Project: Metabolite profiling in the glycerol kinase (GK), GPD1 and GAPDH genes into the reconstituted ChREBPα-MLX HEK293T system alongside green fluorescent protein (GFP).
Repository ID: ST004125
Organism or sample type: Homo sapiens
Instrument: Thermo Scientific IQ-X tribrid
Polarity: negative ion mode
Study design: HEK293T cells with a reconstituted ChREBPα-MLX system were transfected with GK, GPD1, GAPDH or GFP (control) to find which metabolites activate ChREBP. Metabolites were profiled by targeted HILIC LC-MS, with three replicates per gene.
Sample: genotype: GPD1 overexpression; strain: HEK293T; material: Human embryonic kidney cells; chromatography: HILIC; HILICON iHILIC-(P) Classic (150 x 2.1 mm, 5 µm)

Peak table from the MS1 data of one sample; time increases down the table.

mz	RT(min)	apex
324.193	2.17	2.9e4
127.004	2.17	2.6e4
273.171	2.17	2.4e4
127.051	2.17	1.7e4
169.008	2.17	1.7e4
131.071	2.20	1.7e5
145.087	2.20	1.7e5
100.040	2.20	1.7e5
243.160	2.20	1.3e5
252.055	2.20	1.1e5
251.113	2.20	9.0e4
316.151	2.20	8.8e4
277.017	2.20	8.4e4
189.113	2.20	7.6e4
93.046	2.20	6.3e4
161.045	2.20	6.1e4
121.076	2.20	5.9e4
187.109	2.20	5.5e4
139.051	2.20	4.3e4
314.172	2.20	3.2e4
155.035	2.20	3.1e4
284.161	2.20	2.6e4
213.124	2.20	2.3e4
225.077	2.20	2.1e4
342.167	2.20	2.0e4
189.040	2.20	2.0e4
285.171	2.20	1.8e4
138.056	2.20	1.7e4
233.067	2.20	1.4e4
249.098	2.20	1.4e4
201.088	2.22	1.9e5
84.045	2.22	1.7e5
98.025	2.22	1.4e5
97.029	2.22	1.2e5
207.087	2.22	1.1e5
116.043	2.22	1.0e5
204.066	2.22	9.7e4
468.198	2.22	9.2e4
229.144	2.22	9.0e4
71.050	2.22	6.8e4
458.342	2.22	5.1e4
222.044	2.22	4.0e4
163.061	2.22	3.8e4
159.030	2.22	3.5e4
245.114	2.22	3.4e4
157.062	2.22	2.9e4
120.012	2.22	2.6e4
306.076	2.22	2.5e4
258.145	2.22	2.5e4
168.066	2.22	2.5e4
219.124	2.22	2.0e4
152.534	2.22	1.9e4
341.183	2.22	1.8e4
172.098	2.22	1.8e4
298.141	2.22	1.7e4
195.033	2.22	1.5e4
100.986	2.25	1.7e5
122.967	2.25	8.2e4
118.051	2.25	6.6e4
188.939	2.25	4.7e4
166.957	2.25	4.4e4
228.932	2.25	3.0e4
162.960	2.25	2.3e4
144.975	2.25	2.2e4
227.997	2.27	1.6e4
227.092	2.30	8.2e4
140.996	2.30	6.9e4
194.906	2.30	4.3e4
88.988	2.30	3.4e4
434.214	2.30	3.1e4
102.020	2.30	2.5e4
147.030	2.30	2.4e4
170.997	2.30	2.2e4
288.085	2.30	1.5e4
85.004	2.32	7.7e4
116.035	2.32	2.1e4
172.958	2.32	2.1e4
140.046	2.32	1.6e4
138.941	2.35	4.7e4
204.913	2.35	4.0e4
103.999	2.35	3.9e4
182.931	2.35	2.4e4
220.887	2.35	1.5e4
134.865	2.35	1.4e4
124.007	2.35	1.4e4
133.087	2.38	1.6e4
112.971	2.43	2.6e4
330.086	2.46	1.6e4
88.012	2.48	1.8e5
100.023	2.48	1.4e5
72.993	2.48	1.2e5
144.012	2.48	6.6e4
270.812	2.48	4.6e4
82.954	2.48	4.0e4
96.977	2.48	3.3e4
163.026	2.48	3.3e4
295.807	2.48	2.6e4
339.088	2.48	1.9e4
191.082	2.51	1.6e5
236.056	2.51	2.7e4
411.144	2.51	2.4e4
163.018	2.51	2.3e4
252.055	2.51	2.0e4
155.002	2.51	1.4e4
185.045	2.53	4.3e4
149.035	2.53	1.5e4
87.013	2.56	2.2e4
164.019	2.56	2.1e4
87.010	2.59	1.3e5
89.013	2.59	3.4e4
257.078	2.59	1.5e4
241.083	2.61	6.0e4
179.035	2.61	3.4e4
277.059	2.61	2.7e4
187.109	2.61	2.2e4
125.036	2.66	4.9e4
122.967	2.69	2.9e4
357.061	2.72	1.2e5
178.027	2.72	1.0e5
129.022	2.72	8.7e4
85.031	2.72	3.5e4
217.119	2.72	2.5e4
163.097	2.72	2.0e4
207.087	2.74	2.4e4
201.088	2.77	8.6e4
272.125	2.77	2.6e4
191.092	2.77	2.3e4
360.147	2.77	1.5e4
144.030	2.79	2.3e5
437.214	2.79	2.0e5
215.067	2.79	1.3e5
175.061	2.79	1.2e5
73.029	2.79	8.4e4
131.071	2.79	8.4e4
71.014	2.79	7.8e4
100.004	2.79	7.6e4
186.077	2.79	6.1e4
218.093	2.79	5.1e4
120.996	2.79	4.5e4
171.077	2.79	4.3e4
254.080	2.79	4.0e4
160.007	2.79	3.8e4
318.028	2.79	2.8e4
202.072	2.79	2.6e4
172.098	2.79	2.0e4
363.141	2.79	1.9e4
244.100	2.79	1.8e4
180.034	2.79	1.6e4
116.018	2.79	1.5e4
120.012	2.79	1.5e4
132.012	2.82	1.4e5
146.082	2.82	8.6e4
148.007	2.82	6.7e4
345.126	2.82	6.5e4
240.085	2.82	5.5e4
166.051	2.82	5.1e4
147.066	2.82	4.9e4
445.199	2.82	4.8e4
395.163	2.82	4.3e4
256.059	2.82	4.1e4
475.169	2.82	1.8e4
459.196	2.82	1.7e4
344.130	2.82	1.7e4
190.049	2.82	1.6e4
180.041	2.82	1.4e4
150.056	2.84	2.0e5
91.030	2.84	6.3e4
218.116	2.84	4.3e4
152.072	2.84	2.8e4
219.101	2.84	2.7e4
218.119	2.84	2.2e4
88.043	2.84	2.0e4
122.061	2.84	1.7e4
138.056	2.84	1.5e4
266.084	2.90	3.2e4
103.040	2.92	1.7e5
322.077	2.92	7.7e4
196.028	2.92	5.4e4
218.113	2.92	4.5e4
409.128	2.92	3.7e4
96.977	2.92	3.6e4
468.198	2.92	2.7e4
88.042	2.92	2.4e4
165.042	2.92	2.3e4
303.081	2.92	2.3e4
162.940	2.92	2.3e4
130.054	2.92	2.0e4
319.055	2.92	2.0e4
346.015	2.92	2.0e4
409.182	2.92	1.8e4
321.081	2.92	1.7e4
155.035	2.92	1.6e4
166.021	2.92	1.5e4
146.966	2.95	7.8e4
275.049	2.95	1.8e4
231.068	2.95	1.7e4
169.062	2.95	1.6e4
227.067	3.10	7.1e4
187.031	3.13	1.9e4
111.020	3.15	1.6e5
